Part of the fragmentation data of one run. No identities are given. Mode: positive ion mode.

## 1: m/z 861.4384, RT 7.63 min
859.4776 ... 100 | 607.2257 ... 59 | 226.9489 ... 51 | 371.1722 ... 43
816.4473 ... 41 | 725.1068 ... 39 | 135.0492 ... 38 | 462.3631 ... 38
769.6775 ... 38 | 792.6714 ... 38 | 383.1844 ... 38 | 386.9764 ... 38
228.1875 ... 37 | 535.2848 ... 37 | 598.2504 ... 37 | 797.0029 ... 37
288.9221 ... 36 | 499.2212 ... 36 | 233.1869 ... 35 | 427.2227 ... 35
697.2557 ... 35 | 721.8148 ... 35 | 396.2589 ... 35 | 808.6866 ... 35
818.5128 ... 35 | 308.8954 ... 34 | 455.1466 ... 34 | 661.3494 ... 34

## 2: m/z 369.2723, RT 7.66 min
367.2379 ... 100 | 327.2327 ... 59 | 367.1895 ... 47 | 325.2130 ... 36
327.1931 ... 35 | 79.0608 ... 24 | 327.9603 ... 24 | 302.8776 ... 23
106.0906 ... 23 | 169.0189 ... 22 | 301.0793 ... 22 | 134.0791 ... 21
158.9661 ... 21 | 277.0972 ... 21 | 345.2094 ... 21 | 326.2183 ... 20
237.0503 ... 19 | 329.2410 ... 19 | 348.6801 ... 19 | 316.2219 ... 18
316.9467 ... 18 | 348.1824 ... 18 | 259.1635 ... 18 | 354.3216 ... 18
135.0516 ... 17 | 324.2121 ... 17 | 330.7703 ... 17

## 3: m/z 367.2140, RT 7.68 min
327.2257 ... 100 | 321.2520 ... 76 | 313.1460 ... 68 | 212.9420 ... 67
251.1939 ... 67 | 301.0864 ... 67 | 257.2321 ... 64 | 365.1395 ... 64
129.0896 ... 62 | 172.1145 ... 62 | 201.1621 ... 62 | 325.2084 ... 62
326.1609 ... 61 | 365.2307 ... 59 | 365.2612 ... 59 | 328.2164 ... 58
287.1586 ... 56 | 314.6587 ... 55 | 335.8680 ... 55 | 229.1116 ... 53
300.9137 ... 53 | 326.2166 ... 48

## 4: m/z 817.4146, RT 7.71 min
815.5125 ... 100 | 692.4036 ... 78 | 226.9505 ... 68 | 540.2648 ... 59
347.1396 ... 58 | 391.2511 ... 58 | 133.0883 ... 57 | 751.4240 ... 57
129.0918 ... 56 | 811.9673 ... 55 | 728.5733 ... 54 | 588.4391 ... 52
158.9660 ... 50 | 451.3253 ... 49 | 457.3233 ... 48 | 149.0585 ... 47
316.9218 ... 47 | 396.2750 ... 47 | 485.2253 ... 47 | 724.9250 ... 46
296.0861 ... 45 | 137.0316 ... 44 | 695.8117 ... 44 | 746.7940 ... 44
656.4764 ... 43 | 761.8248 ... 43 | 372.0126 ... 42 | 421.2016 ... 42

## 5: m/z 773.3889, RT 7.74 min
226.9519 ... 100 | 771.5554 ... 67 | 158.9716 ... 64 | 249.2727 ... 59
173.1564 ... 57 | 321.1832 ... 54 | 621.2319 ... 54 | 234.1904 ... 53
556.8519 ... 53 | 771.5076 ... 53 | 635.8807 ... 50 | 494.8278 ... 48
500.1100 ... 46 | 226.9801 ... 45 | 471.2930 ... 45 | 769.4596 ... 45
313.9802 ... 44 | 350.8864 ... 44 | 132.9893 ... 43 | 355.9258 ... 43
367.2138 ... 43 | 702.8885 ... 43 | 693.3448 ... 42 | 704.4301 ... 42
770.4713 ... 42 | 566.8809 ... 41 | 590.5250 ... 41 | 629.3984 ... 41

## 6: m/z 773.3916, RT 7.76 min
769.4943 ... 100 | 770.4456 ... 60 | 226.9520 ... 56 | 572.8048 ... 51
228.9723 ... 50 | 493.0982 ... 49 | 758.4318 ... 49 | 770.9778 ... 49
360.2037 ... 48 | 554.4452 ... 48 | 242.0951 ... 47 | 494.8321 ... 46
233.1854 ... 45 | 555.8008 ... 45 | 579.2817 ... 45 | 301.2165 ... 44
357.2523 ... 44 | 524.2400 ... 44 | 682.7581 ... 44 | 481.2079 ... 43
173.1569 ... 42 | 149.0630 ... 41 | 221.9323 ... 41 | 244.9274 ... 41
422.2221 ... 41 | 633.3287 ... 41 | 721.6528 ... 41 | 449.2125 ... 40

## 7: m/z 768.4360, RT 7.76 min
149.0592 ... 100 | 277.2142 ... 42 | 765.4691 ... 38 | 226.9497 ... 34
233.1955 ... 32 | 158.9681 ... 29 | 175.9416 ... 25 | 652.9101 ... 24
721.0328 ... 24 | 209.1654 ... 24 | 276.2159 ... 23 | 147.0821 ... 23
234.2025 ... 23 | 275.0891 ... 23 | 461.1091 ... 23 | 704.0971 ... 23
231.2002 ... 22 | 631.8871 ... 22 | 213.1649 ... 21 | 641.6799 ... 21
691.2134 ... 21 | 766.4433 ... 21 | 225.1488 ... 20 | 433.1863 ... 20
727.6530 ... 20 | 423.3188 ... 19 | 500.8845 ... 19 | 528.7425 ... 19

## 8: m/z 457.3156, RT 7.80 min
368.0794 ... 100 | 392.3201 ... 95 | 423.7605 ... 93 | 377.3038 ... 91
200.0534 ... 90 | 423.1771 ... 85 | 344.2188 ... 83 | 375.1614 ... 83
373.8635 ... 81 | 275.3430 ... 80 | 347.1196 ... 80 | 403.0247 ... 80
261.9120 ... 78 | 389.7439 ... 78 | 144.9321 ... 76 | 415.1629 ... 76
243.0929 ... 75 | 426.7359 ... 75 | 144.0541 ... 73 | 455.7269 ... 73
336.1619 ... 69 | 348.1920 ... 69 | 361.3297 ... 69 | 306.2069 ... 68
355.4336 ... 68 | 357.1541 ... 68 | 339.1936 ... 66 | 434.1763 ... 64

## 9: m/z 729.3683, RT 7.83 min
226.9514 ... 100 | 726.4550 ... 70 | 149.0587 ... 62 | 158.9612 ... 58
725.4248 ... 52 | 725.4654 ... 50 | 520.7593 ... 44 | 171.1204 ... 40
639.3269 ... 39 | 727.4304 ... 38 | 247.1121 ... 37 | 407.1744 ... 37
695.4518 ... 37 | 173.0941 ... 36 | 448.2297 ... 36 | 489.1899 ... 35
150.0643 ... 34 | 236.9298 ... 34 | 673.5271 ... 34 | 190.1196 ... 33
660.9941 ... 33 | 220.9429 ... 32 | 252.1461 ... 32 | 482.4304 ... 32
465.8341 ... 31 | 604.2015 ... 31 | 667.2922 ... 31 | 292.8576 ... 30

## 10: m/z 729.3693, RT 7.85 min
725.4539 ... 100 | 553.2789 ... 57 | 608.3752 ... 53 | 632.3973 ... 50
630.2822 ... 49 | 726.4618 ... 49 | 617.9770 ... 48 | 374.3027 ... 46
584.7838 ... 46 | 149.0593 ... 45 | 246.0928 ... 45 | 288.9185 ... 42
671.3965 ... 42 | 215.0665 ... 42 | 523.2562 ... 42 | 347.9362 ... 41
623.6546 ... 41 | 727.1161 ... 41 | 695.3530 ... 39 | 143.0528 ... 38
295.1135 ... 38 | 159.1212 ... 37 | 303.1192 ... 37 | 371.1828 ... 37
399.3659 ... 37 | 625.0519 ... 37 | 459.2349 ... 37 | 498.9088 ... 37

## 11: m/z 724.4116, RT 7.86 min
149.0602 ... 100 | 721.5043 ... 45 | 277.2211 ... 39 | 228.1298 ... 33
387.1712 ... 31 | 150.0668 ... 30 | 481.2777 ... 30 | 175.1058 ... 29
216.0745 ... 29 | 673.7087 ... 29 | 183.8393 ... 27 | 353.2499 ... 26
559.7530 ... 26 | 665.7824 ... 26 | 309.1185 ... 26 | 407.2593 ... 26
720.4610 ... 26 | 518.8224 ... 25 | 171.0685 ... 24 | 189.0922 ... 24
259.0890 ... 24 | 404.2447 ... 24 | 431.2003 ... 24 | 243.2142 ... 23
472.7715 ... 23 | 226.9650 ... 23 | 234.1933 ... 23 | 236.9393 ... 23

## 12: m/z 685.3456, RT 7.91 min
226.9546 ... 100 | 300.9304 ... 76 | 429.7435 ... 75 | 604.1740 ... 70
483.2409 ... 67 | 615.7983 ... 66 | 683.3521 ... 63 | 313.2758 ... 61
417.8911 ... 61 | 544.9648 ... 60 | 242.0924 ... 58 | 321.2335 ... 58
407.1661 ... 58 | 400.0868 ... 57 | 668.3742 ... 57 | 267.1337 ... 56
672.4346 ... 56 | 323.2341 ... 54 | 399.2712 ... 54 | 509.6936 ... 54
563.3365 ... 53 | 671.3823 ... 53 | 220.9347 ... 52 | 331.1681 ... 52
641.3885 ... 52 | 263.1672 ... 51 | 617.4044 ... 51 | 622.3791 ... 49

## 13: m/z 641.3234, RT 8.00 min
86.0662 ... 100 | 529.2333 ... 54 | 586.8741 ... 48 | 445.7014 ... 47
361.1976 ... 46 | 519.3289 ... 46 | 572.8188 ... 46 | 222.1339 ... 43
527.2104 ... 41 | 612.3499 ... 41 | 418.9039 ... 41 | 286.2409 ... 40
303.1226 ... 40 | 366.9657 ... 40 | 600.3194 ... 39 | 150.0608 ... 38
460.1820 ... 38 | 280.9057 ... 37 | 408.1754 ... 37 | 532.2075 ... 37
226.9574 ... 37 | 290.1125 ... 37 | 576.7838 ... 35 | 622.5516 ... 35
551.0668 ... 34 | 228.1297 ... 33 | 185.0826 ... 33 | 257.2343 ... 33

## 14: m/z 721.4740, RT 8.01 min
143.0837 ... 100 | 304.1143 ... 100 | 583.8792 ... 90 | 158.9630 ... 87
226.9496 ... 85 | 232.0753 ... 85 | 712.3642 ... 85 | 241.1608 ... 83
576.2677 ... 83 | 586.7874 ... 83 | 657.3568 ... 81 | 719.4486 ... 81
346.9012 ... 79 | 541.9064 ... 79 | 351.2478 ... 77 | 654.7571 ... 77
719.3476 ... 77 | 557.4011 ... 75 | 195.9288 ... 73 | 410.2366 ... 73
333.2386 ... 71 | 356.1133 ... 71 | 382.8756 ... 71 | 719.3987 ... 71
309.2409 ... 69 | 492.8108 ... 69 | 579.3485 ... 69 | 604.8187 ... 69

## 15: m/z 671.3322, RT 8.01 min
669.4811 ... 100 | 549.3256 ... 83 | 147.1134 ... 72 | 173.0289 ... 72
328.9005 ... 72 | 572.3141 ... 72 | 669.4111 ... 69 | 298.9342 ... 68
379.3208 ... 66 | 650.3038 ... 66 | 494.1902 ... 65 | 214.9847 ... 63
392.2982 ... 63 | 598.3364 ... 62 | 624.8379 ... 62 | 358.1931 ... 61
436.2982 ... 61 | 655.4396 ... 61 | 508.3231 ... 59 | 251.1771 ... 58
424.3470 ... 58 | 569.3376 ... 58 | 506.3015 ... 56 | 654.3141 ... 56
217.0497 ... 55 | 552.3710 ... 55 | 591.2502 ... 55 | 520.3511 ... 54

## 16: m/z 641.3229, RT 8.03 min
639.4098 ... 100 | 569.2656 ... 77 | 282.9913 ... 63 | 519.3335 ... 61
142.9435 ... 59 | 243.1191 ... 57 | 537.2392 ... 56 | 639.3635 ... 56
323.8316 ... 55 | 391.1706 ... 54 | 213.2145 ... 53 | 406.9585 ... 52
460.8915 ... 52 | 270.2063 ... 51 | 434.7994 ... 51 | 567.4499 ... 51
184.1067 ... 49 | 187.0319 ... 49 | 287.1544 ... 49 | 619.7698 ... 49
260.1017 ... 46 | 149.0593 ... 45 | 164.8786 ... 45 | 275.0978 ... 45
427.3167 ... 45 | 448.2896 ... 45 | 363.1486 ... 44 | 202.9976 ... 43

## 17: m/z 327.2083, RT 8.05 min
325.2748 ... 100 | 325.3600 ... 60 | 285.2831 ... 55 | 233.2417 ... 47
282.2792 ... 47 | 129.9888 ... 45 | 191.1811 ... 45 | 265.0045 ... 45
285.2528 ... 43 | 287.3169 ... 43 | 233.1171 ... 40 | 325.1623 ... 40

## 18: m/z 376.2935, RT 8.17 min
374.3030 ... 100 | 217.0796 ... 94 | 220.9407 ... 94 | 315.8208 ... 91
348.0707 ... 82 | 145.9506 ... 81 | 244.1810 ... 79 | 308.9233 ... 75
149.1387 ... 72 | 219.0310 ... 72 | 269.8796 ... 72 | 283.1658 ... 72
373.3538 ... 70 | 288.9146 ... 69 | 307.1141 ... 69 | 333.0324 ... 66
291.8582 ... 64 | 313.1914 ... 64 | 140.9638 ... 60 | 257.2605 ... 60
264.9395 ... 57 | 369.3532 ... 57 | 237.0808 ... 55 | 277.1467 ... 54

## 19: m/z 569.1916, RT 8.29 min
158.9620 ... 100 | 362.9204 ... 98 | 226.9591 ... 92 | 430.9158 ... 92
425.1712 ... 79 | 370.1557 ... 70 | 363.1289 ... 67 | 340.8378 ... 66
533.8108 ... 59 | 546.6792 ... 59 | 566.3200 ... 59 | 294.9495 ... 56
378.2555 ... 56 | 437.8746 ... 56 | 533.3327 ... 56 | 543.3804 ... 56
455.2471 ... 55 | 431.2248 ... 52 | 532.4644 ... 52 | 179.1447 ... 51
349.2402 ... 51 | 381.2417 ... 51 | 411.3174 ... 51 | 388.2094 ... 50
405.0010 ... 50 | 435.3051 ... 50 | 301.1956 ... 49 | 565.7957 ... 49

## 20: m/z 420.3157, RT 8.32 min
402.3352 ... 100 | 290.2078 ... 87 | 291.2111 ... 59 | 278.2084 ... 57
206.1468 ... 55 | 352.3079 ... 55 | 261.2074 ... 51 | 373.1830 ... 39
329.1893 ... 38 | 135.1168 ... 37 | 389.2219 ... 37 | 220.1697 ... 36
286.1265 ... 36 | 403.3361 ... 36 | 226.9590 ... 35 | 418.1832 ... 35
296.1296 ... 35 | 375.7633 ... 35 | 250.2076 ... 34 | 318.2366 ... 34
383.2574 ... 33 | 248.1960 ... 33 | 249.2059 ... 33 | 250.2412 ... 33
290.1736 ... 33 | 108.0423 ... 32 | 356.7069 ... 32 | 391.7112 ... 32

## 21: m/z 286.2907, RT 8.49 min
284.2982 ... 100 | 284.3350 ... 54 | 171.1908 ... 39 | 220.8543 ... 35
207.8922 ... 32 | 118.0851 ... 29 | 220.9345 ... 28 | 144.1355 ... 28
197.0167 ... 28 | 219.8971 ... 25 | 243.9751 ... 24 | 256.1438 ... 24
106.0820 ... 23 | 122.0560 ... 23 | 194.1223 ... 23 | 277.1327 ... 23

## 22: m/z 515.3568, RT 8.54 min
511.8229 ... 100 | 248.1302 ... 90 | 246.0936 ... 89 | 177.1156 ... 84
358.8338 ... 82 | 135.0512 ... 81 | 277.1626 ... 77 | 461.7887 ... 77
513.7624 ... 77 | 254.1412 ... 74 | 513.2753 ... 74 | 234.0776 ... 73
461.1902 ... 73 | 246.8622 ... 71 | 513.8165 ... 71 | 133.0833 ... 69
429.4086 ... 68 | 445.9158 ... 68 | 450.2296 ... 68 | 294.9425 ... 66
363.9336 ... 66 | 468.7644 ... 66 | 264.9356 ... 64 | 294.1672 ... 63
203.9058 ... 61 | 305.0834 ... 61 | 313.3069 ... 61 | 505.6122 ... 61

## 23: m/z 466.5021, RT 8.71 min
464.2846 ... 100 | 191.0459 ... 61 | 192.1616 ... 59 | 101.0116 ... 58
430.7693 ... 53 | 463.2990 ... 53 | 464.3716 ... 53 | 369.8999 ... 52
407.1834 ... 52 | 233.1592 ... 50 | 442.2104 ... 50 | 388.7553 ... 49
285.0943 ... 46 | 378.8060 ... 46 | 226.9592 ... 44 | 279.1909 ... 43
443.2392 ... 43 | 449.3859 ... 43 | 163.1506 ... 42 | 388.2454 ... 42
393.8613 ... 42 | 419.1855 ... 42 | 428.3252 ... 42 | 166.0229 ... 41
194.9303 ... 41 | 335.1782 ... 40 | 448.2307 ... 39 | 277.0635 ... 37

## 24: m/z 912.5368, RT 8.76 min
909.6378 ... 100 | 226.9572 ... 87 | 200.1615 ... 61 | 910.5469 ... 55
345.1653 ... 53 | 430.9210 ... 50 | 423.2193 ... 47 | 611.7449 ... 43
910.5889 ... 40 | 777.7084 ... 39 | 413.4154 ... 38 | 840.0135 ... 38
301.2133 ... 36 | 559.0709 ... 35 | 716.8071 ... 35 | 823.7637 ... 35
265.1400 ... 34 | 279.1111 ... 34 | 286.1840 ... 34 | 502.1416 ... 34
894.0538 ... 34 | 310.8883 ... 33 | 445.2189 ... 33 | 502.3022 ... 33
847.0941 ... 33 | 908.6010 ... 33 | 231.9725 ... 32 | 282.0914 ... 32

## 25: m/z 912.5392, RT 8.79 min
226.9539 ... 100 | 583.4102 ... 74 | 449.2004 ... 70 | 242.9271 ... 68
395.2964 ... 63 | 686.8835 ... 62 | 407.1530 ... 61 | 398.9609 ... 59
908.5953 ... 59 | 728.0403 ... 57 | 548.8881 ... 56 | 765.8277 ... 56
840.3196 ... 56 | 362.9287 ... 54 | 575.2802 ... 54 | 796.8054 ... 54
910.5749 ... 54 | 158.9583 ... 53 | 313.2717 ... 53 | 539.1219 ... 53
620.1962 ... 53 | 441.9330 ... 52 | 762.2686 ... 52 | 389.2303 ... 51
673.3429 ... 51 | 864.5018 ... 51 | 437.1763 ... 49 | 447.8011 ... 49

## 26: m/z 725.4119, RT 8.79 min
272.2614 ... 100 | 140.0555 ... 89 | 694.9446 ... 89 | 262.0673 ... 82
516.3918 ... 82 | 226.9524 ... 80 | 563.2859 ... 80 | 97.9588 ... 79
707.4499 ... 77 | 606.2643 ... 73 | 320.8618 ... 71 | 455.3245 ... 71
575.0797 ... 71 | 687.4835 ... 71 | 271.2411 ... 70 | 420.8660 ... 70
627.4333 ... 70 | 654.5341 ... 70 | 320.2105 ... 68 | 377.2081 ... 68
707.7887 ... 68 | 232.8980 ... 66 | 407.2156 ... 66 | 449.2848 ... 66
145.1074 ... 64 | 302.2124 ... 64 | 685.4187 ... 64 | 687.9062 ... 64

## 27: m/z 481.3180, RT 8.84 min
412.8784 ... 100 | 340.8390 ... 96 | 185.1265 ... 90 | 278.1085 ... 90
395.3050 ... 90 | 479.3209 ... 87 | 479.7479 ... 87 | 379.2213 ... 85
416.7817 ... 85 | 170.9935 ... 83 | 369.0514 ... 79 | 289.1313 ... 77
296.1100 ... 77 | 308.2104 ... 73 | 479.0246 ... 71 | 479.2294 ... 71
311.0469 ... 67 | 445.7890 ... 67

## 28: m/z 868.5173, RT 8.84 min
865.5728 ... 100 | 135.9690 ... 90 | 227.9592 ... 90 | 158.9686 ... 84
447.0021 ... 79 | 383.1223 ... 76 | 236.9431 ... 75 | 596.1012 ... 71
116.0549 ... 70 | 200.1624 ... 70 | 463.1973 ... 70 | 267.0754 ... 68
293.1722 ... 68 | 444.8000 ... 68 | 500.2447 ... 67 | 251.1811 ... 65
593.5239 ... 65 | 628.3569 ... 65 | 761.4843 ... 65 | 848.5853 ... 65
226.9477 ... 63 | 633.1352 ... 63 | 770.4915 ... 63 | 810.4992 ... 62
641.3289 ... 60 | 862.6845 ... 60 | 279.1516 ... 59 | 401.2744 ... 59

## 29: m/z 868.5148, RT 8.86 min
865.5113 ... 100 | 866.5418 ... 58 | 729.0617 ... 54 | 331.1646 ... 53
394.8419 ... 53 | 180.8942 ... 52 | 453.2210 ... 50 | 268.7985 ... 49
521.2562 ... 49 | 226.9549 ... 48 | 313.2794 ... 48 | 708.6633 ... 48
242.2784 ... 46 | 395.1978 ... 46 | 827.3731 ... 46 | 624.3271 ... 45
434.8539 ... 44 | 574.2596 ... 44 | 326.9013 ... 43 | 437.2019 ... 43
679.3836 ... 43 | 242.9231 ... 42 | 809.3998 ... 42 | 225.1075 ... 41
472.2838 ... 41 | 674.1391 ... 41 | 855.7012 ... 40 | 864.5085 ... 40

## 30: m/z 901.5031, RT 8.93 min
226.9548 ... 100 | 898.6135 ... 72 | 259.1686 ... 62 | 276.1139 ... 58
764.8412 ... 58 | 387.2113 ... 55 | 285.2492 ... 54 | 390.2679 ... 53
299.1483 ... 52 | 808.6356 ... 52 | 696.8535 ... 50 | 873.7609 ... 50
344.1719 ... 49 | 311.0536 ... 48 | 475.2422 ... 48 | 378.2334 ... 47
455.3376 ... 47 | 761.8463 ... 47 | 358.3108 ... 46 | 485.8783 ... 46
620.2909 ... 46 | 897.5896 ... 46 | 421.3075 ... 45 | 680.3539 ... 45
698.1071 ... 45 | 748.3497 ... 45 | 303.1921 ... 44 | 337.1453 ... 44

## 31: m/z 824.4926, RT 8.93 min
271.1463 ... 100 | 200.1641 ... 88 | 331.1718 ... 88 | 311.0747 ... 78
722.7507 ... 78 | 821.6014 ... 75 | 460.7896 ... 74 | 303.2099 ... 73
639.3625 ... 70 | 501.9595 ... 68 | 169.9125 ... 65 | 350.8944 ... 65
144.9829 ... 62 | 296.1886 ... 62 | 380.2875 ... 62 | 382.2266 ... 62
587.0829 ... 62 | 597.3842 ... 62 | 201.1759 ... 59 | 461.9523 ... 58
457.1825 ... 57 | 647.3956 ... 57 | 661.3443 ... 57 | 273.1753 ... 55
301.0790 ... 55 | 566.8866 ... 55 | 594.0908 ... 55 | 158.9659 ... 54

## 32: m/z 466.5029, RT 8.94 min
242.2784 ... 100 | 128.9552 ... 66 | 409.3956 ... 64 | 272.0450 ... 62
315.1562 ... 62 | 406.0281 ... 60 | 462.1876 ... 60 | 463.3092 ... 57
370.2142 ... 53 | 421.2380 ... 53 | 383.1259 ... 51 | 464.3422 ... 51
405.3707 ... 49 | 430.4825 ... 49 | 464.2864 ... 49

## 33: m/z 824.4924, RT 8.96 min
200.1722 ... 100 | 420.8744 ... 99 | 821.5140 ... 82 | 201.1899 ... 75
384.1625 ... 74 | 288.9181 ... 68 | 794.9080 ... 68 | 793.6517 ... 67
158.9670 ... 66 | 243.9414 ... 61 | 423.2621 ... 61 | 635.4700 ... 61
155.1029 ... 59 | 687.0559 ... 59 | 718.8125 ... 59 | 809.4683 ... 59
259.1663 ... 58 | 569.3292 ... 58 | 323.8748 ... 57 | 693.2094 ... 57
352.9027 ... 55 | 537.9029 ... 55 | 634.4470 ... 55 | 327.2610 ... 54
522.5971 ... 54 | 469.9293 ... 53 | 592.3245 ... 53 | 706.3601 ... 53

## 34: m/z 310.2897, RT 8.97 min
293.2874 ... 100 | 275.2788 ... 40 | 304.0906 ... 38 | 121.0995 ... 29
171.9602 ... 27 | 308.3043 ... 27 | 100.1136 ... 27 | 111.1383 ... 26
96.0985 ... 25 | 165.1676 ... 25 | 268.2635 ... 23 | 254.2527 ... 23
142.1215 ... 22 | 100.0738 ... 21 | 101.9037 ... 21 | 205.1956 ... 21
226.2135 ... 21 | 267.1792 ... 21 | 163.1456 ... 20 | 135.1162 ... 20

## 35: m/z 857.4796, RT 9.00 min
260.1721 ... 100 | 242.1105 ... 71 | 579.3388 ... 71 | 226.9533 ... 64
343.1791 ... 64 | 431.2332 ... 59 | 494.0618 ... 58 | 854.5440 ... 58
447.8930 ... 56 | 512.2792 ... 56 | 751.7706 ... 56 | 813.9675 ... 56
175.0294 ... 55 | 240.0988 ... 55 | 259.1703 ... 55 | 735.4521 ... 55
554.2668 ... 54 | 798.4227 ... 54 | 158.9687 ... 53 | 614.2817 ... 53
803.8021 ... 53 | 853.6136 ... 53 | 362.2156 ... 51 | 522.5961 ... 51
564.9251 ... 50 | 657.3209 ... 50 | 782.4042 ... 50 | 790.5079 ... 50

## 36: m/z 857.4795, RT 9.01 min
260.1685 ... 100 | 855.5645 ... 96 | 854.4936 ... 86 | 855.5152 ... 77
615.3886 ... 74 | 363.2122 ... 68 | 563.3602 ... 68 | 626.3008 ... 68
852.5344 ... 68 | 343.2226 ... 65 | 407.1424 ... 64 | 456.2709 ... 64
637.3811 ... 64 | 174.9661 ... 63 | 226.9505 ... 63 | 259.2008 ... 62
361.2200 ... 61 | 432.2543 ... 61 | 550.4172 ... 61 | 805.5516 ... 61
376.2508 ... 59 | 405.2733 ... 59 | 854.9905 ... 58 | 286.1363 ... 57
479.8593 ... 57 | 315.1905 ... 56 | 525.2332 ... 56 | 634.4302 ... 56

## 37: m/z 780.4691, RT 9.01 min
226.9498 ... 100 | 777.4824 ... 63 | 582.4850 ... 56 | 719.4384 ... 56
777.7236 ... 55 | 105.0738 ... 52 | 283.2686 ... 48 | 404.3203 ... 48
495.2034 ... 48 | 391.9315 ... 47 | 687.9672 ... 47 | 495.2831 ... 46
359.3765 ... 45 | 365.2366 ... 45 | 405.3214 ... 45 | 423.1627 ... 45
573.9907 ... 45 | 644.4952 ... 45 | 201.1668 ... 44 | 243.9427 ... 44
415.1848 ... 44 | 525.2606 ... 44 | 519.3388 ... 43 | 677.3774 ... 43
777.4295 ... 43 | 253.1679 ... 42 | 429.1979 ... 42 | 678.3945 ... 42

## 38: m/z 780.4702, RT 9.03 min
777.4810 ... 100 | 226.9514 ... 99 | 436.8271 ... 61 | 679.4021 ... 60
301.0995 ... 59 | 638.3474 ... 57 | 646.4485 ... 56 | 758.0109 ... 55
202.1652 ... 54 | 289.1850 ... 54 | 383.1278 ... 54 | 670.8304 ... 54
289.2188 ... 53 | 641.9077 ... 53 | 183.0997 ... 52 | 200.1581 ... 52
450.1416 ... 52 | 754.2896 ... 52 | 776.5778 ... 51 | 437.9009 ... 50
472.3180 ... 50 | 761.4503 ... 50 | 493.2801 ... 49 | 574.0542 ... 48
678.4031 ... 48 | 457.2035 ... 47 | 549.2473 ... 47 | 761.4965 ... 47

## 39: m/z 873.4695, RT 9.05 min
840.5336 ... 100 | 667.4047 ... 73 | 668.4047 ... 51 | 841.5390 ... 50
226.9504 ... 42 | 870.4694 ... 29 | 825.5058 ... 25 | 798.4949 ... 23
871.5273 ... 22 | 362.9236 ... 21 | 359.2078 ... 20 | 842.5452 ... 18
398.9054 ... 17 | 585.2421 ... 17 | 531.8781 ... 17 | 807.5166 ... 17
841.6154 ... 16 | 356.1516 ... 16 | 827.5331 ... 16 | 101.0457 ... 16
432.2969 ... 16 | 448.8717 ... 16 | 203.0262 ... 15 | 315.2338 ... 15
870.6984 ... 15 | 333.1521 ... 15 | 205.1243 ... 15 | 437.2308 ... 15

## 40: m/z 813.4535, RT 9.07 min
811.4739 ... 100 | 319.1752 ... 88 | 809.4731 ... 79 | 809.5461 ... 79
167.0632 ... 70 | 252.0205 ... 68 | 259.1766 ... 67 | 232.1728 ... 66
226.9580 ... 64 | 227.1238 ... 64 | 228.1576 ... 64 | 709.6752 ... 64
330.2235 ... 63 | 783.4362 ... 62 | 211.0928 ... 61 | 291.9397 ... 61
810.4894 ... 61 | 212.1060 ... 59 | 474.1667 ... 59 | 510.3004 ... 59
559.2786 ... 59 | 387.1994 ... 58 | 257.0146 ... 57 | 395.8665 ... 57
404.9940 ... 57 | 654.8246 ... 57 | 751.4831 ... 57 | 157.1020 ... 55

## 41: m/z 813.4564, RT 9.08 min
294.9395 ... 100 | 226.9504 ... 87 | 228.1382 ... 77 | 810.5511 ... 76
522.5970 ... 63 | 811.5021 ... 60 | 162.0240 ... 59 | 269.9905 ... 53
315.2092 ... 53 | 311.2044 ... 52 | 117.0689 ... 51 | 362.2012 ... 51
539.2514 ... 51 | 592.3551 ... 49 | 387.2485 ... 48 | 590.3515 ... 48
765.8663 ... 48 | 199.0896 ... 47 | 305.1187 ... 47 | 406.2404 ... 47
167.0683 ... 46 | 242.1109 ... 46 | 558.3892 ... 46 | 649.4626 ... 46
309.1259 ... 45 | 387.1953 ... 45 | 452.2256 ... 45 | 675.7258 ... 45

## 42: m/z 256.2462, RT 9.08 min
145.1266 ... 100 | 219.2075 ... 77 | 107.8461 ... 53 | 241.2106 ... 49
171.0089 ... 41 | 116.9290 ... 39 | 211.1448 ... 39 | 189.1609 ... 38
199.1485 ... 37 | 219.7647 ... 37 | 231.0551 ... 37 | 229.2647 ... 36
171.8662 ... 34 | 254.1828 ... 32

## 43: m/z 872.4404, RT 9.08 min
667.4030 ... 100 | 668.4064 ... 28 | 840.5383 ... 24 | 869.5630 ... 17
563.3534 ... 16 | 669.4033 ... 11 | 609.3554 ... 11 | 841.5569 ... 10
265.1661 ... 9 | 870.5277 ... 9 | 226.9526 ... 9 | 343.2345 ... 8
230.9930 ... 8 | 318.0880 ... 8 | 635.3695 ... 8 | 237.2185 ... 8
241.1210 ... 8 | 359.2265 ... 7 | 430.8911 ... 7 | 431.2753 ... 7
566.8672 ... 7 | 868.7244 ... 7 | 199.1373 ... 7 | 670.4130 ... 7
773.4966 ... 7 | 172.0410 ... 7 | 234.1967 ... 7 | 285.1045 ... 7

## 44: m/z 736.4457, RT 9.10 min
200.1645 ... 100 | 733.3866 ... 59 | 733.5534 ... 56 | 151.1433 ... 52
733.4324 ... 50 | 233.1780 ... 48 | 294.9504 ... 42 | 268.9620 ... 41
378.2958 ... 41 | 624.5120 ... 41 | 362.9257 ... 39 | 293.0804 ... 37
128.9540 ... 36 | 603.8669 ... 36 | 354.2299 ... 35 | 670.8472 ... 35
424.8940 ... 34 | 494.5682 ... 34 | 191.0657 ... 34 | 397.2900 ... 34
643.4023 ... 34 | 466.5453 ... 33 | 428.8371 ... 32 | 328.9054 ... 31
677.3267 ... 31 | 726.9040 ... 31 | 249.1792 ... 30 | 374.3194 ... 30

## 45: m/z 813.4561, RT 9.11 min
810.5795 ... 100 | 259.1705 ... 65 | 736.3134 ... 63 | 354.1906 ... 59
259.9651 ... 58 | 585.5850 ... 58 | 243.9414 ... 57 | 405.2350 ... 57
810.0748 ... 53 | 603.7789 ... 52 | 388.2032 ... 49 | 300.0822 ... 48
653.8687 ... 48 | 686.8381 ... 48 | 170.0866 ... 47 | 315.1954 ... 47
433.4032 ... 47 | 116.0507 ... 46 | 309.1682 ... 45 | 503.3210 ... 45
514.9603 ... 45 | 766.3802 ... 45 | 274.9548 ... 43 | 504.4065 ... 43
559.1760 ... 43 | 767.6755 ... 43 | 158.9686 ... 42 | 201.0915 ... 42

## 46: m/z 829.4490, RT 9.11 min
796.5082 ... 100 | 798.5162 ... 28 | 782.4880 ... 25 | 475.3127 ... 23
343.2242 ... 22 | 403.2500 ... 22 | 687.3781 ... 21 | 387.2551 ... 20
797.5099 ... 19 | 781.4742 ... 18 | 827.4715 ... 18 | 624.3772 ... 18
329.1594 ... 17 | 754.4534 ... 16 | 404.2352 ... 16 | 549.2997 ... 15
550.2964 ... 15 | 770.8936 ... 14 | 316.2704 ... 14 | 424.9037 ... 14
475.2660 ... 14 | 660.3936 ... 14 | 201.0379 ... 13 | 216.9274 ... 13
495.2810 ... 13 | 418.8851 ... 13 | 519.3276 ... 13 | 136.9245 ... 13

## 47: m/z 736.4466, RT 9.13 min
226.9508 ... 100 | 597.4919 ... 62 | 733.3898 ... 54 | 129.0557 ... 49
734.4800 ... 48 | 559.4417 ... 46 | 387.1021 ... 44 | 110.1233 ... 43
656.4053 ... 43 | 703.0120 ... 41 | 498.8996 ... 40 | 362.9354 ... 39
222.1376 ... 39 | 419.1973 ... 39 | 594.1352 ... 39 | 734.3981 ... 39
427.1614 ... 38 | 109.1044 ... 37 | 361.1875 ... 37 | 605.0167 ... 37
620.7378 ... 37 | 164.0853 ... 36 | 277.1006 ... 36 | 486.3045 ... 36
522.6163 ... 36 | 511.2817 ... 34 | 691.2366 ... 34 | 294.9401 ... 34

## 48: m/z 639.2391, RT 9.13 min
552.2708 ... 100 | 535.2729 ... 33 | 561.2402 ... 33 | 492.2157 ... 28
466.2372 ... 26 | 595.2968 ... 20 | 621.2748 ... 20 | 466.2745 ... 19
507.2743 ... 19 | 553.2734 ... 19 | 593.2817 ... 19 | 509.2977 ... 18
455.9117 ... 17 | 465.2160 ... 17 | 637.4724 ... 17 | 103.0563 ... 17
448.2992 ... 16 | 185.0887 ... 16 | 622.1468 ... 16 | 332.2856 ... 15
313.2798 ... 15 | 503.2366 ... 15 | 636.3861 ... 15 | 536.2665 ... 14
415.8155 ... 14 | 479.3820 ... 14 | 524.2189 ... 14 | 537.2463 ... 14

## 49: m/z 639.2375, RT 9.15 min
552.2748 ... 100 | 504.2714 ... 66 | 535.2752 ... 66 | 508.2807 ... 60
465.2259 ... 60 | 536.2712 ... 60 | 504.2335 ... 56 | 553.2699 ... 56
503.2423 ... 51 | 451.2123 ... 45 | 466.2287 ... 45 | 637.3691 ... 44
635.5501 ... 40 | 188.1659 ... 38 | 637.4480 ... 38 | 580.2624 ... 37
351.1888 ... 36 | 480.2311 ... 34 | 534.1246 ... 34 | 539.2098 ... 34
432.7106 ... 32 | 458.3915 ... 32 | 332.2969 ... 32 | 467.2152 ... 32
164.9091 ... 31 | 538.2398 ... 31 | 407.2277 ... 30 | 408.2243 ... 30

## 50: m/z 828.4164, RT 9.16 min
623.3748 ... 100 | 624.3800 ... 54 | 796.5059 ... 12 | 623.4543 ... 10
243.1153 ... 9 | 825.5412 ... 9 | 797.5169 ... 8 | 226.9533 ... 8
655.3582 ... 8 | 826.5496 ... 8 | 553.2937 ... 7 | 346.1534 ... 7
563.3450 ... 7 | 625.3815 ... 7 | 824.5490 ... 7 | 362.2032 ... 7
246.9657 ... 7 | 556.3125 ... 6 | 494.3087 ... 6 | 624.2744 ... 6
624.8389 ... 6 | 371.1489 ... 6 | 259.1598 ... 6 | 288.9287 ... 6
501.2860 ... 6 | 487.3091 ... 6 | 272.1564 ... 5 | 378.1983 ... 5

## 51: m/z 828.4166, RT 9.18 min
623.3731 ... 100 | 624.3734 ... 45 | 825.5433 ... 19 | 824.5603 ... 16
632.4573 ... 14 | 625.3880 ... 13 | 626.4209 ... 12 | 430.8945 ... 11
276.1860 ... 11 | 450.1746 ... 10 | 133.0902 ... 10 | 309.2515 ... 10
496.3250 ... 10 | 623.2421 ... 10 | 457.1942 ... 10 | 549.1764 ... 9
183.0980 ... 9 | 226.9439 ... 9 | 499.1577 ... 9 | 529.2642 ... 9
285.1289 ... 9 | 287.0193 ... 9 | 311.2811 ... 9 | 657.1681 ... 9
158.9630 ... 8 | 231.2030 ... 8 | 299.1717 ... 8 | 523.3745 ... 8

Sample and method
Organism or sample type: Cyanobacteria
MS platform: maXis
Preparation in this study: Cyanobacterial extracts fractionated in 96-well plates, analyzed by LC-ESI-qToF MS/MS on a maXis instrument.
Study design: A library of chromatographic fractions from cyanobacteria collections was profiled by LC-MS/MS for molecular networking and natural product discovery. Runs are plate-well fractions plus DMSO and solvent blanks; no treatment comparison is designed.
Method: LC-ESI-qToF MS/MS, maXis
Data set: Cyanobacteria
MassIVE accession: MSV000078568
